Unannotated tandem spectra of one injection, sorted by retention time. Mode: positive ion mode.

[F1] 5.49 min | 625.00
Ion m/z          Abundance (%)
---------------------------------
149.0237         62
207.0659         83
215.0916         23
229.0491         84
265.1074         82
363.1420         60
375.2354         54
376.2080         20
411.1269         86
451.2781         60
471.1635         21
479.1530         100
493.2967         21
513.2678         66
516.2815         39
564.3622         42
577.3932         25
597.2881         20

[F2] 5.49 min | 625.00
Ion m/z          Abundance (%)
---------------------------------
149.0236         56
207.0656         72
215.0913         19
229.0494         73
237.0738         21
265.1072         65
363.1419         56
375.2353         52
411.1265         80
451.2775         56
479.1525         100
480.1555         20
493.2972         21
513.2674         40
516.2818         64
516.7823         26
564.3616         28
577.3930         20

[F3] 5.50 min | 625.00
Ion m/z          Abundance (%)
---------------------------------
133.0867         18
149.0236         56
207.0658         69
215.0919         18
229.0502         71
265.1078         57
305.1841         23
363.1419         58
375.2352         51
411.1268         68
451.2778         42
479.1529         100
480.1563         21
493.2972         21
513.2687         23
516.2827         91
516.7844         39
611.3609         18

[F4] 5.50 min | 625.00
Ion m/z          Abundance (%)
---------------------------------
133.0863         17
149.0238         48
207.0655         59
215.0921         15
229.0513         58
265.1071         49
305.1833         23
363.1418         58
375.2354         40
411.1264         53
451.2773         20
479.1527         95
480.1569         20
493.2970         18
516.2818         100
516.7842         46
517.2854         16
577.3920         15

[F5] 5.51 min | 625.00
Ion m/z          Abundance (%)
---------------------------------
133.0867         13
149.0236         32
207.0654         40
229.0511         38
265.1073         33
305.1832         15
363.1420         41
375.2350         25
411.1263         32
464.3088         11
479.1528         72
480.1561         15
493.2971         11
516.2822         100
516.7842         47
517.2853         15
523.2715         10
577.3936         10

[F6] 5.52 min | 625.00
Ion m/z          Abundance (%)
---------------------------------
133.0865         12
149.0236         23
207.0656         29
229.0512         26
265.1076         27
305.1838         10
363.1419         32
375.2355         19
411.1265         22
464.3091         10
479.1526         59
480.1562         12
516.2823         100
516.7841         46
517.2851         15
523.2722         9
524.2687         9
577.3939         7

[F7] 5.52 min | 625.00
Ion m/z          Abundance (%)
---------------------------------
133.0871         13
149.0236         23
207.0658         28
229.0502         23
265.1077         26
352.2108         10
363.1421         33
375.2353         17
411.1271         20
431.2250         9
464.3095         9
479.1533         64
480.1565         13
516.2831         100
516.7852         47
517.2861         15
523.2714         9
524.2685         9

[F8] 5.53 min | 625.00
Ion m/z          Abundance (%)
---------------------------------
133.0867         16
149.0238         34
207.0656         39
229.0497         25
265.1080         40
352.2108         14
363.1424         48
375.2355         26
411.1266         26
431.2254         20
479.1532         92
480.1567         19
493.2988         11
516.2830         100
516.7847         47
517.2854         14
523.2723         14
577.3939         13

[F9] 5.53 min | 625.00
Ion m/z          Abundance (%)
---------------------------------
133.0864         12
149.0235         34
207.0657         43
229.0497         26
265.1077         45
352.2093         11
363.1418         46
375.2350         25
411.1262         23
431.2250         30
479.1524         100
480.1560         19
493.2976         11
516.2823         56
516.7845         25
523.2719         16
564.3624         13
577.3936         13

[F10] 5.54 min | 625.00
Ion m/z          Abundance (%)
---------------------------------
133.0866         10
149.0237         37
207.0656         43
229.0496         26
265.1073         50
363.1421         46
375.2359         23
411.1270         19
431.2252         40
464.3088         11
479.1527         100
480.1570         21
493.2975         12
516.2819         26
516.7833         11
523.2726         12
564.3624         22
577.3930         16

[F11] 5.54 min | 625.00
Ion m/z          Abundance (%)
---------------------------------
149.0234         40
207.0655         47
229.0487         26
265.1074         54
291.2050         9
363.1414         40
375.2356         21
411.1266         17
431.2252         47
432.2284         10
464.3081         17
479.1525         100
480.1557         20
493.2977         13
516.2817         12
564.3619         36
565.3647         10
577.3931         18

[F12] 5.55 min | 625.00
Ion m/z          Abundance (%)
---------------------------------
149.0236         41
207.0656         47
229.0488         25
265.1077         55
279.0934         9
363.1419         36
375.2371         19
411.1269         15
429.1736         9
431.2250         40
464.3099         23
479.1531         100
480.1562         19
493.2988         15
511.2170         10
564.3620         50
565.3645         14
577.3940         20

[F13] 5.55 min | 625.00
Ion m/z          Abundance (%)
---------------------------------
149.0237         42
201.0476         9
207.0656         48
229.0490         28
265.1075         57
363.1415         32
375.2362         18
411.1270         15
429.1747         20
431.2250         28
464.3091         29
479.1531         100
480.1569         20
493.2986         16
511.2167         13
564.3620         53
565.3660         15
577.3947         21

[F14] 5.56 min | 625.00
Ion m/z          Abundance (%)
---------------------------------
149.0236         41
207.0658         48
229.0489         25
265.1075         58
279.0951         9
363.1419         25
375.2354         16
411.1273         13
429.1741         37
431.2242         18
464.3097         23
479.1527         100
480.1563         20
493.2986         15
511.2150         13
564.3621         43
565.3639         11
577.3928         17

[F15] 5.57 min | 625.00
Ion m/z          Abundance (%)
---------------------------------
149.0234         39
207.0655         47
229.0486         21
265.1074         59
290.1737         9
333.2540         11
363.1423         17
375.2357         12
411.1266         10
429.1736         52
430.1777         9
431.2250         15
464.3095         14
479.1528         100
480.1568         21
493.2982         12
564.3620         30
577.3937         11

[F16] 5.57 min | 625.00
Ion m/z          Abundance (%)
---------------------------------
149.0236         37
207.0658         43
229.0485         17
265.1074         61
266.1107         8
290.1735         9
333.2545         11
363.1424         15
398.2204         9
429.1737         69
430.1770         13
431.2246         16
479.1528         100
480.1562         21
493.2976         8
538.2949         19
538.7964         9
564.3625         23

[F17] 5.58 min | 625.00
Ion m/z          Abundance (%)
---------------------------------
133.0870         8
149.0236         36
207.0655         46
229.0487         16
265.1073         63
266.1113         9
333.2538         12
363.1414         12
398.2186         11
419.2619         8
429.1734         88
430.1761         17
431.2245         17
479.1525         100
480.1560         20
538.2956         32
538.7969         14
564.3615         14

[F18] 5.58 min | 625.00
Ion m/z          Abundance (%)
---------------------------------
133.0868         9
149.0237         38
207.0657         44
229.0483         15
265.1079         64
266.1116         9
333.2544         15
363.1423         11
398.2199         13
429.1734         99
430.1775         18
431.2246         14
479.1532         100
480.1569         20
531.3882         9
538.2959         47
538.7975         21
564.3631         9

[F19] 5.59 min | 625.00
Ion m/z          Abundance (%)
---------------------------------
133.0867         12
149.0233         40
207.0657         47
229.0484         16
265.1075         66
266.1110         10
333.2541         21
363.1416         10
398.2190         13
429.1734         100
430.1772         18
431.2247         13
479.1523         100
480.1566         21
505.3715         11
538.2953         67
538.7972         33
539.2969         11

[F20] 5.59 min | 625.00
Ion m/z          Abundance (%)
---------------------------------
133.0872         14
149.0236         43
207.0658         49
229.0482         17
240.1754         9
265.1076         69
266.1109         9
333.2542         23
363.1422         10
398.2195         10
429.1734         73
430.1776         13
479.1525         100
480.1560         20
505.3718         16
538.2955         99
538.7971         47
539.2985         16

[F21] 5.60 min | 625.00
Ion m/z          Abundance (%)
---------------------------------
133.0870         12
149.0237         42
207.0656         46
229.0479         16
240.1757         11
265.1077         62
266.1109         9
333.2543         18
403.0999         9
429.1734         40
479.1528         88
480.1567         18
505.3718         19
538.2957         100
538.7972         48
539.2984         17
546.2823         10
557.2931         11

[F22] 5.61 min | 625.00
Ion m/z          Abundance (%)
---------------------------------
133.0869         12
149.0237         48
207.0655         52
229.0478         19
240.1752         12
265.1075         71
266.1109         11
333.2535         15
403.0999         12
429.1740         23
479.1523         100
480.1566         20
505.3727         32
538.2953         87
538.7971         40
539.2974         14
545.2848         10
557.2927         16

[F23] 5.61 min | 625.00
Ion m/z          Abundance (%)
---------------------------------
149.0236         50
207.0655         54
229.0482         21
238.1590         9
240.1746         11
265.1075         72
266.1111         10
363.1422         9
403.1006         13
429.1738         13
479.1525         100
480.1564         21
505.3720         40
506.3754         10
538.2959         48
538.7973         23
545.2847         10
557.2926         16

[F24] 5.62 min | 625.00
Ion m/z          Abundance (%)
---------------------------------
149.0238         50
189.0548         8
207.0658         54
229.0480         21
238.1593         10
240.1749         9
265.1076         73
266.1111         11
363.1424         7
403.1003         14
429.1743         9
479.1529         100
480.1565         22
505.3726         35
506.3762         9
538.2963         20
538.7978         9
557.2929         11

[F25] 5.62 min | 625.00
Ion m/z          Abundance (%)
---------------------------------
149.0235         46
189.0556         8
207.0655         49
229.0478         18
238.1595         8
240.1751         6
265.1075         71
266.1110         10
363.1426         6
403.1005         12
419.2615         6
429.1749         6
479.1527         100
480.1566         21
505.3720         22
506.3745         6
538.2972         7
557.2938         6

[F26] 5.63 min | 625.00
Ion m/z          Abundance (%)
---------------------------------
121.0286         5
149.0237         40
189.0550         8
207.0657         46
208.0692         5
229.0478         14
238.1596         5
240.1751         5
265.1076         71
266.1117         10
276.1022         7
403.1006         9
419.2610         5
439.1617         5
479.1527         100
480.1567         21
501.1343         5
505.3720         12

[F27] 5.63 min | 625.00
Ion m/z          Abundance (%)
---------------------------------
121.0286         4
149.0238         36
189.0554         8
207.0659         43
208.0694         5
229.0480         12
240.1757         4
265.1077         70
266.1116         10
276.1029         9
398.2204         5
403.1011         8
419.2622         6
439.1612         5
479.1533         100
480.1569         21
501.1354         5
505.3726         6

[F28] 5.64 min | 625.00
Ion m/z          Abundance (%)
---------------------------------
149.0237         35
189.0550         7
207.0658         42
208.0691         5
229.0480         11
265.1078         73
266.1113         10
276.1028         13
365.1581         5
398.2198         5
403.1009         6
419.2617         7
439.1619         5
479.1530         100
480.1565         21
501.1348         5
537.3240         5
564.3629         7

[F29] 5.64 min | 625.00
Ion m/z          Abundance (%)
---------------------------------
149.0237         33
189.0554         7
207.0656         41
208.0686         5
229.0477         8
265.1074         71
266.1116         11
276.1025         13
365.1581         8
403.1006         6
419.2616         8
429.1737         6
439.1614         5
479.1525         100
480.1566         21
501.1348         5
537.3237         5
564.3617         11

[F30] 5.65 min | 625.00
Ion m/z          Abundance (%)
---------------------------------
149.0236         32
189.0550         7
207.0658         40
208.1122         5
229.0478         8
265.1076         72
266.1113         11
276.1028         10
365.1581         9
403.1002         6
419.2620         9
429.1737         7
439.1624         5
478.3181         6
479.1529         100
480.1568         21
560.3083         8
564.3621         13

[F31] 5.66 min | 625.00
Ion m/z          Abundance (%)
---------------------------------
149.0237         31
189.0552         8
207.0657         39
208.1126         10
229.0482         7
265.1076         72
266.1113         11
276.1026         5
365.1589         7
419.2618         8
429.1736         9
439.1639         6
478.3167         6
479.1527         100
480.1568         21
560.3086         12
560.8096         6
564.3625         13

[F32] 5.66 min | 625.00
Ion m/z          Abundance (%)
---------------------------------
149.0237         31
189.0554         8
207.0656         38
208.1123         15
222.1283         6
229.0482         7
265.1075         72
266.1110         10
403.1002         5
419.2617         7
429.1739         10
469.1114         7
479.1529         100
480.1562         21
501.1346         5
560.3075         16
560.8102         8
564.3620         12

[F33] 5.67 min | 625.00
Ion m/z          Abundance (%)
---------------------------------
149.0234         32
189.0543         7
207.0655         39
208.1124         19
222.1278         8
229.0476         7
265.1072         71
266.1107         11
419.2617         7
429.1733         8
439.1704         7
469.1106         10
475.2508         7
479.1523         100
480.1558         21
560.3078         23
560.8096         12
564.3618         10

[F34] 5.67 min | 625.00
Ion m/z          Abundance (%)
---------------------------------
149.0237         32
189.0554         8
207.0657         39
208.1125         20
222.1282         9
229.0478         8
237.0764         6
265.1076         68
266.1110         11
419.2617         6
439.1695         7
469.1103         12
475.2514         11
479.1526         100
480.1563         22
560.3090         32
560.8105         16
564.3616         6

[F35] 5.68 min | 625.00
Ion m/z          Abundance (%)
---------------------------------
149.0237         34
189.0551         8
207.0659         38
208.1127         19
222.1283         8
229.0478         9
237.0762         7
265.1077         68
266.1111         10
419.2612         6
439.1784         10
469.1112         13
475.2516         13
479.1528         100
480.1567         21
560.3093         35
560.8110         18
561.3113         6

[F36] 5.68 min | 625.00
Ion m/z          Abundance (%)
---------------------------------
149.0235         35
189.0555         8
207.0657         39
208.1122         15
222.1279         6
229.0476         8
237.0766         9
265.1076         67
266.1113         10
419.2615         6
427.1955         6
439.1786         11
469.1111         16
475.2516         13
479.1528         100
480.1561         21
560.3093         28
560.8105         14

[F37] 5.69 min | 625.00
Ion m/z          Abundance (%)
---------------------------------
149.0237         35
189.0549         8
193.0502         7
207.0657         39
208.1125         11
229.0477         7
237.0764         12
265.1077         68
266.1114         10
419.2619         7
427.1959         9
439.1710         7
469.1118         23
475.2522         12
479.1530         100
480.1572         21
560.3089         19
560.8110         9

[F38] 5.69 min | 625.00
Ion m/z          Abundance (%)
---------------------------------
149.0236         36
189.0550         8
193.0500         10
207.0655         38
208.1123         8
237.0766         19
265.1074         68
266.1111         11
419.2612         8
427.1953         11
469.1110         35
470.1147         8
475.2512         10
479.1527         100
480.1562         20
521.1641         7
560.3085         11
618.4553         7

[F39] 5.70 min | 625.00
Ion m/z          Abundance (%)
---------------------------------
149.0236         38
189.0553         8
193.0499         15
207.0656         39
229.0480         5
237.0761         28
265.1075         71
266.1108         11
419.2614         9
427.1946         9
439.1658         7
469.1107         54
470.1148         12
475.2520         8
479.1527         100
480.1564         20
521.1637         10
618.4561         7

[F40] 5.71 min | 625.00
Ion m/z          Abundance (%)
---------------------------------
149.0236         38
189.0549         7
193.0499         19
207.0657         39
237.0764         36
265.1075         72
266.1114         11
419.2614         9
427.1965         6
439.1623         6
469.1112         65
470.1144         14
475.2515         6
479.1528         100
480.1562         21
501.1344         6
521.1641         13
618.4565         7

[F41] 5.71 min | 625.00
Ion m/z          Abundance (%)
---------------------------------
149.0236         37
189.0553         7
193.0500         18
207.0658         39
237.0765         35
240.1754         7
255.0899         6
265.1075         72
266.1106         10
419.2617         10
469.1110         63
470.1145         13
475.2516         6
479.1528         100
480.1568         20
501.1360         7
521.1644         14
577.3931         7

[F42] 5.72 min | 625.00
Ion m/z          Abundance (%)
---------------------------------
149.0235         37
189.0556         8
193.0500         13
207.0657         41
229.0492         7
237.0767         27
240.1753         9
265.1075         71
266.1107         10
276.1028         9
419.2617         11
469.1109         46
470.1151         10
475.2518         7
479.1530         100
480.1562         20
521.1638         15
577.3934         8

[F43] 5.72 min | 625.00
Ion m/z          Abundance (%)
---------------------------------
149.0235         39
207.0655         43
229.0483         12
237.0763         14
240.1754         10
265.1073         70
266.1114         10
276.1026         13
419.2610         10
420.2331         8
427.1944         8
469.1104         26
475.2512         8
479.1526         100
480.1563         21
521.1636         16
577.3938         11
601.3182         9

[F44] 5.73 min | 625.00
Ion m/z          Abundance (%)
---------------------------------
149.0234         43
207.0657         48
229.0478         17
240.1750         10
265.1074         71
266.1112         11
276.1024         18
308.1864         10
419.2616         10
420.2334         11
427.1949         14
469.1107         10
479.1524         100
480.1564         20
521.1633         19
577.3940         13
582.3217         11
601.3190         10

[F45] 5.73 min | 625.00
Ion m/z          Abundance (%)
---------------------------------
149.0235         54
207.0657         54
229.0483         26
240.1747         9
265.1074         74
266.1111         11
276.1022         23
308.1855         10
420.2338         12
427.1952         22
435.1259         17
475.2504         11
479.1525         100
480.1559         20
521.1635         25
577.3928         13
582.3219         18
582.8227         9

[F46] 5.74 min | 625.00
Ion m/z          Abundance (%)
---------------------------------
149.0235         70
189.0551         9
207.0656         67
229.0484         43
265.1076         79
266.1111         12
276.1024         24
405.1167         11
420.2339         11
427.1944         29
435.1270         29
475.2518         13
479.1527         100
480.1567         21
521.1634         30
577.3940         14
582.3224         30
582.8232         15

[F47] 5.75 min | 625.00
Ion m/z          Abundance (%)
---------------------------------
121.0285         12
138.0918         16
149.0236         93
166.0506         13
207.0656         84
229.0480         67
265.1075         83
276.1026         20
405.1161         16
427.1948         32
435.1270         50
475.2506         13
479.1530         100
480.1567         21
521.1636         32
577.3934         13
582.3220         56
582.8238         29

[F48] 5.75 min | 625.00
Ion m/z          Abundance (%)
---------------------------------
121.0286         13
138.0918         26
149.0236         100
166.0504         17
207.0655         83
229.0481         83
265.1074         66
278.1733         13
315.1777         13
405.1171         18
427.1948         20
435.1267         64
479.1532         73
480.1567         15
521.1634         22
582.3223         66
582.8235         33
583.3245         12

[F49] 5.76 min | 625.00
Ion m/z          Abundance (%)
---------------------------------
121.0287         13
138.0916         36
149.0237         99
166.0505         22
171.0056         13
207.0658         82
229.0482         100
265.1079         50
278.1733         19
315.1785         13
405.1162         17
435.1268         78
436.1303         15
479.1530         48
521.1646         13
582.3224         52
582.8236         26
618.4570         14

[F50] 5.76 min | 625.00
Ion m/z          Abundance (%)
---------------------------------
110.0967         12
138.0917         36
149.0237         78
166.0502         17
171.0056         13
207.0657         66
229.0481         100
230.0512         12
265.1078         33
278.1729         21
315.1786         12
405.1164         12
435.1264         80
436.1306         16
479.1532         26
582.3224         26
582.8235         13
618.4573         16

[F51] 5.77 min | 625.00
Ion m/z          Abundance (%)
---------------------------------
110.0970         11
121.0288         8
138.0917         30
149.0236         65
166.0504         13
171.0056         13
207.0657         58
229.0479         100
230.0512         12
265.1075         23
278.1729         17
315.1784         11
405.1162         8
435.1266         78
436.1299         15
479.1535         17
582.3228         11
618.4565         12

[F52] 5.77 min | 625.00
Ion m/z          Abundance (%)
---------------------------------
110.0966         7
121.0284         6
138.0916         22
149.0235         54
166.0506         8
171.0055         14
207.0656         54
208.0691         6
229.0478         100
230.0515         12
265.1075         19
278.1731         12
315.1783         13
435.1265         79
436.1304         15
442.2454         7
479.1537         15
618.4565         9

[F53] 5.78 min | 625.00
Ion m/z          Abundance (%)
---------------------------------
121.0289         5
138.0915         13
149.0236         49
171.0058         14
207.0657         52
208.0687         6
229.0479         100
230.0513         11
240.1750         5
265.1076         16
278.1731         7
279.2058         5
315.1782         12
435.1265         80
436.1303         16
442.2453         5
479.1532         12
618.4567         5

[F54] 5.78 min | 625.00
Ion m/z          Abundance (%)
---------------------------------
121.0290         5
138.0915         6
149.0235         44
171.0055         13
207.0656         49
208.0694         6
229.0479         100
230.0514         12
240.1755         5
265.1078         13
279.2070         4
315.1784         12
435.1266         81
436.1301         15
442.2459         3
463.2877         4
479.1534         9
513.1371         5

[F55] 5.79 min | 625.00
Ion m/z          Abundance (%)
---------------------------------
121.0295         5
149.0237         42
171.0059         13
207.0657         48
208.0692         6
229.0481         100
230.0516         11
240.1753         4
265.1078         12
303.2064         4
315.1785         12
365.1217         4
435.1268         80
436.1304         15
463.2877         4
479.1535         7
513.1378         12
519.2783         6

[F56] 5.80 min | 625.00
Ion m/z          Abundance (%)
---------------------------------
121.0302         5
149.0237         45
171.0055         13
207.0656         52
208.0691         6
221.1289         7
229.0480         100
230.0511         11
265.1073         12
303.2066         11
315.1784         13
365.1215         8
435.1264         76
436.1304         15
463.2877         6
479.1552         6
513.1374         22
519.2778         11

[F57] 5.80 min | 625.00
Ion m/z          Abundance (%)
---------------------------------
121.0330         10
149.0236         55
171.0060         13
207.0658         57
221.1292         20
229.0481         100
230.0514         11
265.1078         17
303.2071         33
315.1780         17
365.1217         15
435.1263         76
436.1297         15
463.2874         9
513.1370         44
514.1411         10
519.2773         21
604.3332         9

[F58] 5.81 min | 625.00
Ion m/z          Abundance (%)
---------------------------------
139.0508         16
149.0238         79
207.0658         74
221.1290         56
222.1294         21
229.0482         100
265.1076         30
277.0693         14
303.2074         91
304.2109         17
315.1784         23
365.1219         34
435.1270         77
507.1854         15
513.1373         89
514.1411         22
519.2783         33
604.3338         28

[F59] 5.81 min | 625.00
Ion m/z          Abundance (%)
---------------------------------
121.0358         17
139.0505         18
149.0236         59
207.0658         48
221.1288         60
222.1293         29
229.0477         52
265.1075         26
303.2070         100
304.2097         19
315.1779         14
365.1214         31
435.1264         36
513.1368         82
514.1407         20
519.2776         16
604.3342         33
604.8369         17

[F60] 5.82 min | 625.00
Ion m/z          Abundance (%)
---------------------------------
121.0362         16
139.0503         18
149.0236         53
207.0658         43
221.1287         61
222.1293         35
229.0482         45
265.1077         24
303.2075         100
304.2105         21
365.1213         31
435.1272         32
442.2460         16
479.1534         16
513.1373         87
514.1411         21
604.3345         43
604.8367         22

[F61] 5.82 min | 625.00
Ion m/z          Abundance (%)
---------------------------------
121.0362         14
139.0506         15
149.0235         51
207.0657         42
221.1286         52
222.1289         35
229.0481         54
265.1077         23
303.2070         83
304.2104         17
365.1210         36
435.1265         39
442.2463         15
479.1530         19
513.1369         100
514.1411         24
604.3346         41
604.8369         22

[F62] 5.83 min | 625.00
Ion m/z          Abundance (%)
---------------------------------
121.0349         10
139.0507         10
149.0238         47
207.0658         42
221.1289         33
222.1288         27
229.0480         66
265.1076         22
303.2073         57
304.2102         10
365.1215         39
435.1267         48
442.2459         12
479.1535         20
513.1372         100
514.1409         24
604.3353         27
604.8371         14

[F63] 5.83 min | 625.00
Ion m/z          Abundance (%)
---------------------------------
149.0237         53
171.0057         12
207.0659         50
221.1290         23
222.1286         20
229.0481         91
230.0519         10
265.1079         25
303.2074         38
365.1210         38
435.1268         69
436.1302         13
442.2460         10
479.1531         24
513.1373         100
514.1409         24
604.3353         17
604.8360         9

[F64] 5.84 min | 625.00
Ion m/z          Abundance (%)
---------------------------------
149.0237         51
171.0054         13
207.0658         51
221.1287         11
222.1286         11
229.0480         100
230.0516         12
244.2065         9
246.2428         8
265.1078         23
303.2070         18
365.1211         25
435.1265         77
436.1300         15
463.2875         7
479.1527         25
513.1369         68
514.1403         15

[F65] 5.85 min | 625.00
Ion m/z          Abundance (%)
---------------------------------
149.0238         51
171.0056         13
207.0658         50
229.0481         100
230.0514         11
244.2064         8
246.2431         10
265.1077         21
281.1143         7
303.2074         8
365.1211         14
435.1266         74
436.1305         15
463.2873         6
479.1529         24
513.1374         40
514.1411         9
519.2780         6

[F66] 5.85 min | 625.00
Ion m/z          Abundance (%)
---------------------------------
121.0294         7
149.0237         53
171.0059         13
207.0659         51
221.0750         8
229.0480         100
230.0515         11
244.2066         7
246.2431         11
265.1079         22
281.1146         7
363.1411         10
365.1218         7
435.1264         71
436.1302         14
479.1527         26
513.1373         23
519.2780         7

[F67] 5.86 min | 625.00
Ion m/z          Abundance (%)
---------------------------------
121.0292         8
149.0235         60
150.0315         8
171.0056         13
207.0657         55
221.0752         12
229.0477         100
230.0518         12
246.2431         11
265.1077         26
281.1149         9
363.1406         17
435.1266         69
436.1302         13
464.2592         8
479.1528         29
513.1378         13
519.2775         8

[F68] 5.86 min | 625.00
Ion m/z          Abundance (%)
---------------------------------
121.0288         12
149.0235         77
150.0316         10
171.0053         13
207.0654         66
221.0752         15
229.0477         100
230.0514         11
265.1072         35
281.1141         9
363.1406         30
403.1001         14
435.1263         63
436.1302         12
463.2876         10
464.2598         10
479.1525         38
519.2775         12

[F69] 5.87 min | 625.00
Ion m/z          Abundance (%)
---------------------------------
98.9843          10
121.0287         16
149.0237         100
150.0304         12
152.0619         10
171.0056         13
207.0657         78
221.0753         17
229.0478         87
265.1076         48
299.1109         11
363.1404         50
403.1007         27
435.1262         48
463.2878         13
479.1525         55
480.1560         11
519.2772         17

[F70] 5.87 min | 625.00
Ion m/z          Abundance (%)
---------------------------------
121.0284         17
149.0236         100
150.0295         11
152.0624         10
171.0056         9
189.0571         9
207.0656         68
221.0751         10
229.0476         58
265.1074         51
363.1407         54
364.1453         10
403.1001         34
435.1263         20
463.2866         12
479.1524         58
480.1572         11
519.2774         19

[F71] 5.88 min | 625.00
Ion m/z          Abundance (%)
---------------------------------
121.0289         19
149.0236         100
150.0284         8
189.0565         9
207.0658         66
229.0479         44
240.1753         8
265.1077         47
363.1415         52
364.1450         9
403.1003         44
404.1040         8
435.1271         8
461.1434         8
463.2875         11
479.1531         56
480.1564         12
519.2776         19

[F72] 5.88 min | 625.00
Ion m/z          Abundance (%)
---------------------------------
121.0288         19
149.0236         100
150.0281         8
171.0055         7
189.0555         8
207.0656         66
208.0689         7
229.0477         43
240.1749         10
265.1075         40
363.1414         48
364.1464         8
403.1001         55
404.1030         10
463.2872         9
479.1530         49
480.1562         10
519.2772         17

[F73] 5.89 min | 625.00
Ion m/z          Abundance (%)
---------------------------------
121.0286         18
149.0234         100
150.0272         8
171.0055         8
189.0555         8
207.0655         66
208.0685         7
229.0474         45
240.1754         14
265.1076         34
363.1414         41
364.1466         8
403.1002         61
404.1034         11
463.2875         9
479.1526         41
480.1565         8
519.2774         14

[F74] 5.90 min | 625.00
Ion m/z          Abundance (%)
---------------------------------
65.0390          7
84.9600          13
89.0600          7
121.0290         18
133.0868         8
149.0238         100
207.0660         73
229.0480         49
240.1753         13
265.1084         29
363.1433         36
397.1272         11
403.1016         72
404.1052         13
463.2885         8
464.2597         11
479.1549         35
519.2786         9

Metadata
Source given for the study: cover crops
Run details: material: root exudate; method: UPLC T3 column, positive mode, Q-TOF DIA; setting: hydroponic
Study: CoverCrop RootExudates LCMS/MS DIA
Accession: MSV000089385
